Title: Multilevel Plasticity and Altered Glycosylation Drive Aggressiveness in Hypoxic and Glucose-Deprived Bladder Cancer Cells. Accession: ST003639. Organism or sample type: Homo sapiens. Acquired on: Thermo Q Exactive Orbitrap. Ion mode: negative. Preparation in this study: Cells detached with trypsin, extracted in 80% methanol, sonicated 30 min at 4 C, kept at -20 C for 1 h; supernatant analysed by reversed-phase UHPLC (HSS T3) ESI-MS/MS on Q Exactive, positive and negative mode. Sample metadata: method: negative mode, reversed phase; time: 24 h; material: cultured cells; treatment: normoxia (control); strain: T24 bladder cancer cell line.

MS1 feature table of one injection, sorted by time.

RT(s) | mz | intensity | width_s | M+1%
112 | 231.8716 | 1.7e5 | 52 | -
112 | 205.9358 | 1.6e5 | 64 | -
112 | 285.9096 | 1.2e5 | 151 | -
112 | 289.7966 | 1.2e5 | 28 | -
112 | 309.8611 | 9.0e4 | 26 | -
112 | 316.8247 | 8.8e4 | 26 | -
112 | 257.9204 | 8.2e4 | 34 | -
112 | 195.8979 | 7.6e4 | 5 | -
112 | 242.8766 | 7.4e4 | 25 | -
112 | 314.8187 | 7.1e4 | 11 | -
112 | 194.8992 | 6.7e4 | 12 | -
112 | 343.8226 | 6.7e4 | 7 | -
112 | 354.8927 | 6.5e4 | 7 | -
112 | 174.9638 | 5.9e4 | 9 | -
114 | 245.1151 | 2.5e5 | 7 | -
114 | 227.1042 | 1.2e5 | 9 | -
114 | 262.9221 | 9.4e4 | 52 | -
114 | 256.8941 | 8.4e4 | 8 | -
114 | 456.7896 | 8.3e4 | 24 | -
114 | 238.9576 | 8.1e4 | 21 | -
114 | 290.8625 | 7.1e4 | 12 | -
114 | 314.8293 | 4.7e4 | 7 | -
115 | 179.9361 | 5.5e5 | 73 | -
115 | 131.0343 | 3.2e5 | 8 | -
115 | 267.9113 | 1.6e5 | 70 | -
115 | 178.9655 | 1.2e5 | 170 | -
115 | 296.9486 | 1.0e5 | 114 | -
115 | 305.8617 | 9.9e4 | 81 | -
115 | 267.9222 | 6.8e4 | 8 | -
115 | 198.9365 | 6.7e4 | 31 | -
115 | 195.8882 | 6.6e4 | 8 | -
115 | 152.8945 | 6.0e4 | 9 | -
115 | 284.9189 | 6.0e4 | 11 | -
116 | 208.9172 | 2.3e5 | 84 | -
116 | 238.8589 | 2.0e5 | 39 | -
116 | 321.9062 | 1.2e5 | 21 | -
116 | 306.8602 | 1.1e5 | 29 | -
116 | 211.9083 | 1.0e5 | 122 | -
116 | 376.8144 | 7.5e4 | 12 | -
116 | 176.9518 | 6.9e4 | 9 | -
116 | 289.9384 | 5.5e4 | 8 | -
117 | 784.1537 | 2.7e5 | 7 | -
117 | 289.8866 | 8.6e4 | 49 | -
117 | 246.8488 | 7.5e4 | 10 | -
119 | 349.0140 | 6.2e5 | 4 | -
119 | 333.0419 | 3.3e5 | 4 | -
119 | 134.0466 | 1.9e5 | 7 | -
119 | 113.9881 | 8.6e4 | 76 | -
119 | 189.0766 | 7.8e4 | 14 | -
119 | 127.0393 | 7.0e4 | 46 | -
119 | 144.9088 | 6.4e4 | 54 | -
120 | 162.0557 | 6.1e5 | 4 | -
120 | 342.9673 | 5.8e5 | 4 | -
120 | 255.9922 | 5.4e5 | 4 | -
120 | 314.0030 | 5.0e5 | 4 | -
120 | 268.0182 | 5.0e5 | 4 | -
120 | 312.0143 | 4.7e5 | 4 | -
120 | 134.9873 | 4.4e5 | 182 | -
120 | 317.9629 | 4.2e5 | 4 | -
120 | 106.9922 | 3.6e5 | 192 | -
120 | 296.0106 | 3.5e5 | 4 | -
120 | 283.0115 | 3.3e5 | 4 | -
120 | 473.9224 | 3.0e5 | 5 | -
120 | 319.9600 | 3.0e5 | 4 | -
120 | 344.9819 | 2.9e5 | 5 | -
120 | 341.9690 | 2.9e5 | 4 | -
120 | 257.9892 | 2.8e5 | 4 | -
120 | 314.0116 | 2.5e5 | 4 | -
120 | 411.9520 | 2.4e5 | 5 | -
120 | 395.9356 | 2.0e5 | 4 | -
120 | 418.1307 | 2.0e5 | 5 | -
120 | 326.9059 | 1.5e5 | 9 | -
120 | 187.0610 | 9.0e4 | 12 | -
121 | 257.9550 | 7.1e4 | 42 | -
123 | 259.1308 | 5.0e5 | 8 | -
123 | 246.9659 | 1.9e5 | 46 | -
123 | 101.9240 | 6.0e4 | 9 | -
123 | 150.9887 | 5.7e4 | 18 | -
124 | 161.9253 | 1.7e5 | 215 | -
124 | 213.8971 | 5.7e4 | 17 | -
124 | 80.9738 | 5.7e4 | 20 | -
125 | 176.0384 | 3.3e5 | 5 | -
125 | 295.9066 | 7.5e4 | 28 | -
125 | 174.9630 | 6.6e4 | 12 | -
125 | 258.9528 | 6.0e4 | 59 | -
127 | 178.9158 | 1.8e5 | 29 | -
127 | 201.8480 | 7.1e4 | 22 | -
127 | 114.0553 | 6.3e4 | 12 | -
128 | 218.9706 | 1.6e5 | 97 | -
128 | 156.9484 | 6.6e4 | 12 | -
129 | 117.0549 | 6.2e5 | 7 | -
129 | 263.8900 | 7.4e4 | 26 | -
129 | 358.9739 | 6.5e4 | 13 | -
129 | 311.8345 | 5.4e4 | 13 | -
131 | 101.0599 | 2.9e5 | 7 | -
131 | 436.0926 | 2.0e5 | 7 | -
131 | 144.1025 | 2.0e5 | 7 | -
131 | 226.9185 | 1.6e5 | 247 | -
131 | 420.1206 | 1.2e5 | 5 | -
131 | 178.9631 | 1.1e5 | 25 | -
